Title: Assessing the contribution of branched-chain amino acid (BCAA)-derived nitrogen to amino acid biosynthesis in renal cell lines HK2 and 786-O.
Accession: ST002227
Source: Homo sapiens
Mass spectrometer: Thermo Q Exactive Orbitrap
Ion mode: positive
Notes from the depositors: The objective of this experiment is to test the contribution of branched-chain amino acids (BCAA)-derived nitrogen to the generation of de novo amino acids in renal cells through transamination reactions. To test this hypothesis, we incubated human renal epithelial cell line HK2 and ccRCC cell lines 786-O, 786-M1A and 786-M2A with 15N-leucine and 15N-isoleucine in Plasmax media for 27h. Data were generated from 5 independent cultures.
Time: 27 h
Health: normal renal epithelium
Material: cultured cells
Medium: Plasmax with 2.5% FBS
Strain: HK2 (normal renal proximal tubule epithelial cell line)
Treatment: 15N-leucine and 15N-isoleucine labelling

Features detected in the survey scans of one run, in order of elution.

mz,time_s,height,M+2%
452.393,452,1.8e5,-
223.095,452,1.5e5,-
139.050,452,1.2e5,-
213.159,452,1.0e5,-
444.067,452,9.8e4,-
116.057,452,9.7e4,-
250.117,452,9.1e4,-
161.092,452,8.5e4,-
162.054,453,5.0e5,-
123.055,453,3.3e5,-
125.090,453,1.6e5,-
116.075,453,1.6e5,-
270.957,454,2.2e5,-
556.440,454,1.2e5,-
144.101,455,9.3e5,-
496.419,455,1.7e5,-
167.106,455,1.2e5,-
684.199,455,9.7e4,-
155.046,455,9.7e4,-
366.131,455,9.1e4,-
348.988,455,9.1e4,-
612.180,455,8.6e4,-
204.086,457,1.9e5,-
147.022,457,1.8e5,-
168.122,457,9.0e4,-
220.169,458,1.1e5,-
272.954,458,8.9e4,-
395.354,458,8.8e4,-
262.143,459,2.3e5,-
198.112,459,1.3e5,-
392.286,459,1.3e5,-
292.034,459,1.1e5,-
98.984,460,6.5e5,-
408.367,460,1.7e5,-
115.094,460,1.6e5,-
309.041,460,1.2e5,-
212.125,460,1.1e5,-
141.090,460,9.6e4,-
207.626,460,9.1e4,-
172.169,460,9.1e4,-
